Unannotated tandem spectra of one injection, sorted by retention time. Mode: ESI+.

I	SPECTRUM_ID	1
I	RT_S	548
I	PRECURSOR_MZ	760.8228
623.4852[129];
352.8943[83];
294.9359[57];
226.9532[497];
218.9268[62];
216.9213[231];
200.9539[67];
185.0808[125];
184.0732[999];
135.0042[66]

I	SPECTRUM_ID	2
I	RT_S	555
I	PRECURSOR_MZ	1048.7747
1045.7548[517];
1045.6957[330];
1044.7561[999];
1044.6727[257];
404.8989[225];
310.9312[227];
226.9521[992];
216.9268[613];
200.9446[318];
135.0081[269]

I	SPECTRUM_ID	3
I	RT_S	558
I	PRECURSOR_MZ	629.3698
629.3719[999];
626.4820[48];
300.1265[46];
226.9496[168];
218.9199[87];
216.9175[85];
200.9558[160];
200.9290[46];
158.9634[117];
135.0074[86]

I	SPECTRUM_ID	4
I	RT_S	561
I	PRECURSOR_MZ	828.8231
420.8816[138];
362.9229[115];
352.9036[70];
294.9320[87];
226.9512[999];
218.9244[77];
216.9221[282];
200.9598[95];
184.0747[377];
135.0007[86]

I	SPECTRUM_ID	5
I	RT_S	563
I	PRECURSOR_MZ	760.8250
623.4896[148];
420.8837[135];
352.8970[205];
226.9504[999];
218.9206[230];
216.9229[489];
200.9536[151];
184.0750[773];
158.9664[286];
135.0057[77]

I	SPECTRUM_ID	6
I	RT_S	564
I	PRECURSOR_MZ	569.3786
569.3794[170];
513.3920[65];
457.2466[205];
226.9527[999];
216.9087[68];
206.8980[69];
200.9431[68];
162.0531[88];
158.9644[688];
158.9381[66]

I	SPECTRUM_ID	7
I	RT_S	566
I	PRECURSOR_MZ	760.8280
420.8822[170];
352.8896[125];
336.9154[89];
226.9530[999];
218.9222[204];
216.9244[469];
200.9520[106];
184.0711[359];
184.0300[91];
158.9670[171]

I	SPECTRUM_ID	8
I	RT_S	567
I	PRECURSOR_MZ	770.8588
585.4503[86];
430.8997[101];
362.9298[87];
315.0165[79];
294.9363[86];
226.9525[999];
200.9489[163];
184.0766[92];
158.9698[203];
135.0016[90]

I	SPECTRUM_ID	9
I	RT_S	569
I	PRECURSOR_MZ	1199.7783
1199.7819[999];
1197.7700[48];
675.3638[18];
666.8539[12]

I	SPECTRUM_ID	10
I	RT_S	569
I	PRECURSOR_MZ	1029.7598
1029.7632[999];
973.7942[26];
718.5466[55];
717.5441[74];
717.4938[30];
685.4672[38];
488.8731[25];
420.8896[27];
335.2154[48];
226.9618[27]

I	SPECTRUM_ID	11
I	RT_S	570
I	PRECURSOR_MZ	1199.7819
1199.7776[999];
1197.7681[41];
1197.6881[22];
793.7015[12];
702.8738[12];
226.9444[28]

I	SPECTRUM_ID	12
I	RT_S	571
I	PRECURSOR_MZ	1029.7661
1029.7594[999];
718.5363[30];
717.5422[59];
717.4867[38];
685.4134[26];
672.4878[25];
336.2213[26];
335.1967[22];
226.9512[24];
200.9490[41]

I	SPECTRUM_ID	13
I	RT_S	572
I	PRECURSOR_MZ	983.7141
983.7076[999];
685.4630[75];
671.4776[105];
421.2393[94];
420.8816[55];
336.9243[64];
335.2186[115];
270.9836[52];
226.9544[190];
216.9237[76]

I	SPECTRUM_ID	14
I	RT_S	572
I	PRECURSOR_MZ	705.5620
705.5554[313];
407.3168[83];
367.2752[91];
362.9347[81];
294.9356[57];
227.9622[93];
226.9526[999];
200.9530[173];
184.0747[201];
158.9680[270]

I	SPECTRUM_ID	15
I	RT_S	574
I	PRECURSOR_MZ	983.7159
983.7194[999];
685.4541[57];
672.4818[54];
671.4759[79];
336.9150[47];
335.2172[94];
226.9471[125];
216.9233[47];
200.9521[77];
158.9613[55]

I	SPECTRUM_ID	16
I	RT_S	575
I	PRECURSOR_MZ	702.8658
646.3640[152];
645.3654[356];
633.5017[47];
362.9311[124];
294.9297[63];
226.9501[999];
200.9516[56];
184.0644[70];
158.9671[335];
135.0058[46]

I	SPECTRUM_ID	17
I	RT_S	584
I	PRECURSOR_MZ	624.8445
623.0300[189];
622.0289[999];
540.0102[164];
477.9930[93];
475.9825[74];
413.9725[71];
226.9514[483];
218.9209[124];
216.9216[283];
158.9645[287]

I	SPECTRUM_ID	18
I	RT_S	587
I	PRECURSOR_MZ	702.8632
430.9086[53];
362.9246[119];
294.9417[111];
294.9116[34];
226.9518[999];
226.8953[43];
216.9232[53];
184.0752[46];
158.9673[248];
135.0007[34]

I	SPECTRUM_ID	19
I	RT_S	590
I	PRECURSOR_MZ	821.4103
687.4359[118];
686.4377[519];
685.4335[999];
685.2272[23]

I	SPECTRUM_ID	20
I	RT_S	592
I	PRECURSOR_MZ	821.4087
688.4399[32];
687.4389[116];
686.4323[465];
685.4333[999];
685.2651[35]

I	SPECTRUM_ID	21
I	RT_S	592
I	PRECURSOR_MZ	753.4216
687.4380[104];
687.3688[27];
686.4359[501];
686.2971[36];
685.4334[999];
685.2188[29];
551.3269[27];
226.9521[36];
216.9192[36];
216.8994[24]

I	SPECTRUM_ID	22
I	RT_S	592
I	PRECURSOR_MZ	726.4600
687.4382[107];
686.4351[453];
685.4313[999]

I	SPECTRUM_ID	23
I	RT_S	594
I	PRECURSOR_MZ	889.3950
686.4439[140];
686.3078[42];
685.4316[283];
230.1455[45];
229.1414[82];
229.1134[73];
229.0679[72];
226.9516[999];
216.9212[119];
158.9659[791]

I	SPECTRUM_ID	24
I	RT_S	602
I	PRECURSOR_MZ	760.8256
420.8857[230];
352.8951[99];
352.8610[104];
294.9398[127];
226.9520[999];
218.9226[226];
216.9246[447];
200.9575[185];
184.0737[130];
158.9659[173]

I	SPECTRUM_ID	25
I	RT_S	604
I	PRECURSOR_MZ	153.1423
153.1406[999];
137.1085[33];
125.1137[52];
125.1023[46];
112.1011[32];
111.0954[47];
108.0864[38];
96.0812[41]

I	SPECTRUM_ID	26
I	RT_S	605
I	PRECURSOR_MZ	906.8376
430.9081[267];
362.9197[266];
301.1974[44];
294.9371[93];
270.9725[74];
226.9521[999];
216.9260[84];
200.9507[49];
158.9653[52];
135.0015[61]

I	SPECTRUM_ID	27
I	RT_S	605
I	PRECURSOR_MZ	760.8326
420.8992[72];
362.9244[82];
352.8951[107];
226.9536[999];
218.9258[191];
216.9234[371];
200.9561[104];
184.0757[117];
158.9662[159];
135.0034[72]

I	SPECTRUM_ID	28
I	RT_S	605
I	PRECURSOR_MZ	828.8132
430.9103[153];
354.8937[106];
352.8984[280];
227.9616[107];
226.9523[999];
218.9160[117];
216.9242[394];
200.9499[117];
184.0761[160];
158.9624[170]

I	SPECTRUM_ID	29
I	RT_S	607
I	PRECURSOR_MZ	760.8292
420.8874[109];
352.8975[141];
294.9331[62];
270.9826[76];
226.9528[999];
218.9249[135];
216.9206[456];
200.9566[86];
184.0757[207];
158.9626[184]

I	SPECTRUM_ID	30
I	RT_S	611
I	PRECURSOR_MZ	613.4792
613.4803[999];
361.1985[30];
361.1658[16];
283.2626[16];
270.9730[33];
226.9535[31];
216.9163[25];
200.9507[13];
158.9653[18];
135.0059[56]

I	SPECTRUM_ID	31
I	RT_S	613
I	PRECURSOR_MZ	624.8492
623.0317[262];
622.0244[999];
621.9575[190];
540.0061[150];
539.9664[77];
393.9619[77];
226.9513[427];
218.9180[89];
216.9195[237];
158.9660[254]

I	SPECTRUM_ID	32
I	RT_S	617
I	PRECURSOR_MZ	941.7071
941.7147[999];
685.4519[85];
629.4832[114];
430.9142[154];
362.9241[122];
336.9225[133];
335.2173[266];
270.9812[226];
226.9504[539];
200.9511[126]

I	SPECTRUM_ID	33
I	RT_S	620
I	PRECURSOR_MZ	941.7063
941.7073[999];
629.4581[113];
430.9098[109];
362.9300[103];
335.2104[103];
294.9453[96];
270.9729[152];
226.9503[522];
200.9526[117];
135.0042[111]

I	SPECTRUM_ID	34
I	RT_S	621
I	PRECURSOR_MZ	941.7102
941.7030[999];
685.4710[144];
404.9050[110];
362.9191[174];
335.2241[174];
294.9351[150];
270.9787[299];
226.9494[612];
200.9528[139];
135.0039[125]

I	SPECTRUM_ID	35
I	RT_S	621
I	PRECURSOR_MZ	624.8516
623.0374[311];
622.0313[999];
621.9207[112];
540.0068[229];
539.9676[112];
455.9887[116];
226.9535[740];
216.9234[379];
204.9834[81];
158.9659[430]

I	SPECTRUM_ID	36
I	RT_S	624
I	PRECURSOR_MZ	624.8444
623.0275[291];
622.0250[999];
558.0165[87];
539.9991[158];
539.9725[108];
477.9870[96];
226.9503[667];
218.9185[90];
216.9188[400];
158.9627[197]

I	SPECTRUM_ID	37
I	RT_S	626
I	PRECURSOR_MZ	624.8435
623.0212[147];
622.9792[116];
622.0260[999];
540.0105[205];
477.9831[99];
476.0106[96];
226.9526[784];
218.9213[103];
216.9244[461];
158.9625[450]

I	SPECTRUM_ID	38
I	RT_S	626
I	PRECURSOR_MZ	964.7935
488.8746[267];
430.9030[140];
420.8816[417];
362.9248[187];
352.8993[322];
270.9789[176];
226.9526[999];
216.9247[229];
158.9664[164];
135.0055[113]

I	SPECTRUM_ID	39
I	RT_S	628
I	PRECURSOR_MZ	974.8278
970.7432[231];
566.9010[161];
498.8934[249];
430.9129[928];
363.9339[179];
362.9265[829];
294.9466[205];
226.9500[999];
200.9460[142];
158.9665[192]

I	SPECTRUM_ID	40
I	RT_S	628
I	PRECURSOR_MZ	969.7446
969.7527[702];
966.7396[103];
498.8907[93];
430.9027[209];
362.9195[225];
352.8932[130];
336.2349[94];
226.9529[999];
218.9246[132];
200.9577[178]

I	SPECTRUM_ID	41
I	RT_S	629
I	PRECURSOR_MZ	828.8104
430.9113[79];
420.8856[129];
362.9203[77];
352.8979[196];
294.9339[80];
270.9842[61];
226.9555[999];
218.9183[143];
216.9244[474];
158.9642[76]

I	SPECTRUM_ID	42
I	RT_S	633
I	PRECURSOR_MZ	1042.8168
566.8697[128];
498.8957[288];
430.9106[556];
430.8348[117];
362.9314[506];
294.9403[241];
226.9515[999];
200.9507[105];
158.9650[204];
135.0066[151]

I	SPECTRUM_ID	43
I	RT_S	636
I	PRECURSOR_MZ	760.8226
430.9196[114];
420.8902[130];
420.8323[106];
352.8979[216];
226.9526[999];
218.9246[277];
216.9207[759];
200.9527[185];
184.0750[105];
158.9654[247]

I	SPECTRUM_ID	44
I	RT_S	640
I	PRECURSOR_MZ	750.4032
712.3750[202];
711.3904[441];
710.3852[437];
709.3784[999];
709.2493[57];
270.9812[167];
226.9549[231];
216.9281[74];
158.9700[98];
135.0051[119]

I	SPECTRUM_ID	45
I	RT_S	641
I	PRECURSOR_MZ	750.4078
712.3913[220];
711.3785[597];
710.3849[559];
710.3011[117];
709.3816[999];
270.9796[318];
226.9534[318];
216.9212[89];
158.9676[215];
135.0041[131]

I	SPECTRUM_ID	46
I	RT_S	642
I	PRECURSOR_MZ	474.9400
473.3542[67];
473.2887[53];
472.3084[62];
270.9688[114];
202.9981[98];
200.9533[240];
200.9190[84];
135.0025[999]

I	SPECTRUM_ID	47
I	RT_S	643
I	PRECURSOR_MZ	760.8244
421.2344[85];
420.8888[92];
362.9304[85];
352.8943[103];
226.9527[999];
218.9189[155];
216.9245[445];
200.9539[107];
176.0689[105];
158.9681[182]

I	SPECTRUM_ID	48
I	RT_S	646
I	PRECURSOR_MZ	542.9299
336.9202[73];
284.2604[78];
270.9785[133];
257.2427[63];
202.9915[62];
200.9548[302];
158.9595[110];
136.0124[70];
135.0047[999];
134.0208[89]

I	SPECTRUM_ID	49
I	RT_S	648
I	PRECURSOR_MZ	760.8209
362.9200[78];
352.9016[87];
226.9529[999];
218.9190[151];
216.9247[315];
216.8831[78];
200.9537[170];
184.0792[95];
158.9656[225];
135.0025[112]

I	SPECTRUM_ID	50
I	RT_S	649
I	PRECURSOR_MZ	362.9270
361.1324[115];
226.9522[372];
162.0467[65];
159.9807[54];
158.9657[999]

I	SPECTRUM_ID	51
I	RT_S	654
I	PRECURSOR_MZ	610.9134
609.3527[96];
283.2341[56];
270.9742[323];
226.9552[94];
204.9901[73];
200.9528[999];
162.0629[71];
158.9678[96];
135.0064[572];
108.0480[56]

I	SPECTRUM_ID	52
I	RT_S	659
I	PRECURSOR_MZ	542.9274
473.2739[65];
312.3259[85];
283.2621[88];
270.9749[305];
270.0003[68];
226.9509[87];
202.9807[65];
200.9507[341];
135.0052[999];
134.0156[67]

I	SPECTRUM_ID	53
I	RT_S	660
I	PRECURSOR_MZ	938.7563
938.7484[309];
498.9014[117];
474.9323[126];
430.9036[168];
392.8712[126];
362.9290[373];
294.9431[138];
270.9857[174];
226.9516[999];
158.9689[189]

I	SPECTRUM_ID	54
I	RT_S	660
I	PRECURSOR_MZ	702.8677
430.9027[27];
362.9283[135];
294.9364[63];
227.9537[52];
226.9515[999];
158.9654[222]

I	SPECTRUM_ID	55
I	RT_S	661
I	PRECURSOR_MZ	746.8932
395.0019[67];
336.9282[201];
270.9733[999];
269.9580[73];
226.9540[230];
216.9224[92];
200.9528[472];
158.9635[185];
136.0110[93];
135.0045[435]

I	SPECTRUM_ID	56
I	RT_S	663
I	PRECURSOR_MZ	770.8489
430.9132[71];
362.9248[146];
298.0199[44];
294.9367[62];
270.9760[24];
228.9522[20];
227.9542[51];
226.9506[999];
158.9661[208];
135.0090[26]

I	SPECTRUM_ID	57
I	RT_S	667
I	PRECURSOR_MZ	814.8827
406.9455[102];
338.9510[128];
336.9142[142];
270.9748[999];
269.9934[107];
226.9480[389];
200.9447[253];
158.9628[171];
135.0044[273];
134.9855[81]

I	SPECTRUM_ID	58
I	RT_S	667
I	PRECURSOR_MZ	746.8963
404.9143[81];
340.9615[83];
338.0029[81];
336.9221[192];
271.9802[118];
270.9780[999];
226.9499[336];
200.9483[413];
158.9656[167];
135.0037[255]

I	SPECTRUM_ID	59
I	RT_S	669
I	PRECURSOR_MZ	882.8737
474.9366[237];
406.9466[159];
404.9058[118];
362.9187[105];
336.9205[169];
270.9743[999];
226.9506[392];
200.9522[217];
158.9642[130];
135.0077[405]

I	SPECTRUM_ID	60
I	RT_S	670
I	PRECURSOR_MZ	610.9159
609.3326[112];
283.2628[81];
272.9746[78];
270.9812[310];
226.9552[172];
204.9915[103];
202.9887[99];
200.9530[612];
162.0478[130];
135.0042[999]

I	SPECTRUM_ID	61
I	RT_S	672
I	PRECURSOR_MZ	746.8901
406.9496[147];
362.9085[111];
336.9275[262];
271.9725[83];
270.9783[999];
269.9869[113];
226.9494[519];
202.9914[130];
200.9541[711];
135.0052[477]

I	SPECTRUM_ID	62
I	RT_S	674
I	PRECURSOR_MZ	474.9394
472.3176[52];
339.1913[61];
270.9790[75];
226.9405[52];
202.9920[48];
158.0019[59];
135.0065[999];
134.9848[206];
134.0217[155];
132.9907[84]

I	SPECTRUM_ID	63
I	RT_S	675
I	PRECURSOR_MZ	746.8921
474.9190[61];
406.9538[107];
404.9395[66];
336.9236[86];
270.9779[999];
226.9516[450];
200.9515[495];
176.0710[58];
158.9634[189];
135.0042[435]

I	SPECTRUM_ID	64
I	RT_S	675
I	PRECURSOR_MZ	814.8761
474.9446[153];
406.9602[97];
336.9307[229];
270.9788[999];
226.9541[492];
200.9511[392];
184.0753[300];
158.9598[119];
146.9817[135];
135.0053[376]

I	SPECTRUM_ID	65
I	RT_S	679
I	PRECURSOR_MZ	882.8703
474.9258[114];
430.9115[96];
406.9527[149];
362.9236[100];
336.9230[170];
271.9779[104];
270.9802[999];
226.9498[301];
200.9517[90];
135.0049[227]

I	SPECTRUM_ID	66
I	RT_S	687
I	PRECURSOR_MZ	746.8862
586.7833[85];
406.9438[125];
362.9106[80];
336.9328[146];
271.9759[85];
270.9756[999];
269.9804[93];
226.9524[594];
200.9509[566];
135.0023[260]

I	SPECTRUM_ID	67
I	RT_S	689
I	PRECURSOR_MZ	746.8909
474.9698[87];
336.9240[165];
271.9739[103];
270.9739[999];
269.9941[196];
268.9426[115];
226.9513[540];
200.9463[388];
158.9662[169];
135.0034[491]

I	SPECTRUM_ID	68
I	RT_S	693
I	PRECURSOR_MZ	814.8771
406.9471[108];
362.9160[109];
270.9791[999];
268.9412[105];
226.9514[557];
200.9564[291];
184.0805[198];
158.9671[182];
146.9851[210];
135.0063[525]

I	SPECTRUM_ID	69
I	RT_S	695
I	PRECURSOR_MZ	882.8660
474.9390[141];
406.9323[156];
362.9215[176];
294.9480[85];
270.9729[999];
268.9601[92];
226.9529[697];
200.9555[149];
158.9634[221];
134.9890[94]

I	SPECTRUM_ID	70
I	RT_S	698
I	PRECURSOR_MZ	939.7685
939.7730[401];
641.5078[119];
528.8629[98];
498.9003[161];
430.8979[155];
362.9163[235];
294.9314[135];
270.9794[131];
226.9531[999];
158.9666[209]

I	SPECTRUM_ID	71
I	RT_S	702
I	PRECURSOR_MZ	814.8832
474.9211[80];
406.9521[124];
362.9278[85];
270.9762[999];
270.9275[100];
226.9529[352];
200.9539[251];
184.0789[213];
158.9610[92];
135.0049[393]

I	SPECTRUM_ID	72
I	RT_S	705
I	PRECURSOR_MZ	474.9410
473.3088[91];
270.9840[212];
270.9536[83];
204.9922[64];
162.0536[63];
135.0040[999];
134.9737[105];
134.0231[161];
132.9873[124];
120.9707[65]

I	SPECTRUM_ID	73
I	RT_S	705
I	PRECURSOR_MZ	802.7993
430.9200[141];
430.8853[73];
362.9199[281];
294.9278[125];
270.9807[138];
243.9322[116];
226.9530[999];
184.0768[154];
146.9790[74];
109.0415[61]

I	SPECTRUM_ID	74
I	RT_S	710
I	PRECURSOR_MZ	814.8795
340.9579[89];
338.9599[76];
270.9773[999];
268.9589[75];
226.9499[557];
202.9922[80];
200.9487[162];
184.0775[292];
158.9711[153];
135.0052[484]

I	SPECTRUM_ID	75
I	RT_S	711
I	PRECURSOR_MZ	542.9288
272.9871[89];
272.0481[57];
270.9810[162];
256.2625[113];
226.9479[106];
200.9505[414];
158.9694[100];
135.0045[999];
134.0238[70];
132.9857[84]

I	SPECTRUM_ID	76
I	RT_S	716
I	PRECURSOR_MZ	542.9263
339.0324[48];
311.2959[46];
270.9768[125];
226.9537[121];
204.9903[49];
202.9900[67];
200.9513[191];
158.9755[68];
135.0045[999];
132.9916[60]

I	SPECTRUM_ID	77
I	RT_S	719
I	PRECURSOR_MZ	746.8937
404.9175[99];
336.9208[132];
270.9774[999];
269.9991[89];
226.9433[491];
202.9888[95];
200.9521[748];
158.9642[119];
135.0051[659];
134.0185[112]

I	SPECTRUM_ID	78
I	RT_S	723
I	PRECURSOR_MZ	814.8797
404.9125[110];
336.9206[168];
270.9759[999];
269.9861[95];
226.9492[507];
200.9505[388];
184.0719[365];
158.9645[176];
146.9840[181];
135.0034[444]

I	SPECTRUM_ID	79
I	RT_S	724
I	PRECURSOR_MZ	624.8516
623.0389[159];
622.0319[999];
621.9341[139];
540.0174[157];
226.9516[471];
218.9212[147];
216.9250[373];
200.9564[99];
158.9680[193];
135.0051[129]

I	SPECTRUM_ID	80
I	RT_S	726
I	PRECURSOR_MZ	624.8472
623.0377[250];
622.0322[999];
558.0159[120];
540.0016[121];
477.9922[109];
226.9528[352];
218.9254[195];
216.9237[409];
200.9570[207];
158.9617[204]

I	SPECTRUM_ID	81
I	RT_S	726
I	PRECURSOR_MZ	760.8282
420.8850[103];
352.8942[102];
294.9432[176];
226.9528[999];
218.9093[100];
216.9180[519];
200.9451[254];
184.0724[383];
158.9662[314];
135.0047[81]

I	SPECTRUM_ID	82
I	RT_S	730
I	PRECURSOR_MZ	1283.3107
1283.3149[999];
1281.3289[657];
1281.2057[190];
810.6029[235];
600.8668[76];
566.8857[76];
430.9057[219];
362.9247[103];
226.9506[548];
158.9646[156]

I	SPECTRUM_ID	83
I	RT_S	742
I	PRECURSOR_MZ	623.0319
623.0347[941];
558.0147[316];
541.0034[177];
540.0027[999];
477.9854[323];
475.9906[311];
455.9860[263];
415.9657[148];
393.9702[199];
331.9555[138]

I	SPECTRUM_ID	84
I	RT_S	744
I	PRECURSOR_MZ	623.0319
623.0308[961];
558.0139[317];
541.0099[126];
540.0045[999];
477.9886[344];
475.9935[264];
455.9841[202];
415.9738[126];
393.9696[171];
331.9519[120]

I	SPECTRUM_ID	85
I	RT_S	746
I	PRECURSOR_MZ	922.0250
922.0181[999];
540.8469[50];
301.1417[118];
301.0973[48];
222.0363[55];
184.0684[50]

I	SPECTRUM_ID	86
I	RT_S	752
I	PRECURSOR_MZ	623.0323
623.0360[951];
558.0159[299];
541.0135[108];
540.0086[999];
477.9873[390];
475.9959[255];
455.9879[221];
415.9716[130];
413.9784[161];
393.9703[243]

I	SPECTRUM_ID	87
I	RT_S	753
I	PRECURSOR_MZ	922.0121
721.9246[229];
638.6638[244];
622.0137[530];
593.7665[195];
509.1477[179];
316.8611[182];
302.1438[190];
301.1393[999];
245.0562[206];
209.0526[193]

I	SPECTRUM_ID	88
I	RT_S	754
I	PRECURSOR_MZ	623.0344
623.0275[999];
558.0164[379];
541.0131[128];
540.0039[953];
477.9886[379];
475.9942[209];
455.9883[187];
413.9755[137];
393.9703[230];
331.9560[124]

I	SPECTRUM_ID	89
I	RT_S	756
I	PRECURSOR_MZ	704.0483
645.9268[68];
645.0215[143];
644.9600[71];
644.0029[999];
622.0230[96];
515.1597[61];
458.8016[50];
401.8405[50];
210.9630[56];
184.0826[123]

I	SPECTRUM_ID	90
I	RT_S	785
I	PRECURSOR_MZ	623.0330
623.0329[933];
558.0167[353];
541.0107[154];
540.0074[999];
477.9904[419];
475.9911[226];
455.9871[194];
415.9725[144];
413.9768[151];
393.9701[241]

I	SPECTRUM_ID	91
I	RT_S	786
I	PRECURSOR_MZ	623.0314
623.0334[976];
558.0173[367];
540.0073[999];
477.9891[394];
475.9911[225];
455.9855[220];
415.9740[132];
413.9765[197];
393.9701[258];
331.9531[151]

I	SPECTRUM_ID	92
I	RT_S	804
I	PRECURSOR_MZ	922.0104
922.0153[999];
790.0369[22];
789.9741[22];
769.9768[19];
677.9951[21];
610.1958[14];
517.7877[15];
505.3388[14];
301.1404[41]

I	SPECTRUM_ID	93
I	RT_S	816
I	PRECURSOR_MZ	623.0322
623.0323[988];
558.0171[357];
540.0055[999];
477.9907[404];
475.9927[238];
455.9886[214];
415.9730[153];
413.9762[154];
393.9700[232];
331.9513[133]

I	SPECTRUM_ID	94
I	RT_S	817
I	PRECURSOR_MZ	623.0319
623.0333[988];
558.0192[361];
541.0086[135];
540.0064[999];
477.9887[388];
475.9913[274];
455.9874[179];
415.9715[145];
413.9756[151];
393.9702[239]

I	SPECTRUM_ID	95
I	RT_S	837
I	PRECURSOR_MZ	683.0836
624.0326[33];
623.0270[215];
622.0337[999];
621.9260[107];
540.0175[38];
478.9913[30];
476.0077[48];
393.9625[48];
250.9009[32]

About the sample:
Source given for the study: animalia
Acquired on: maXis
Preparation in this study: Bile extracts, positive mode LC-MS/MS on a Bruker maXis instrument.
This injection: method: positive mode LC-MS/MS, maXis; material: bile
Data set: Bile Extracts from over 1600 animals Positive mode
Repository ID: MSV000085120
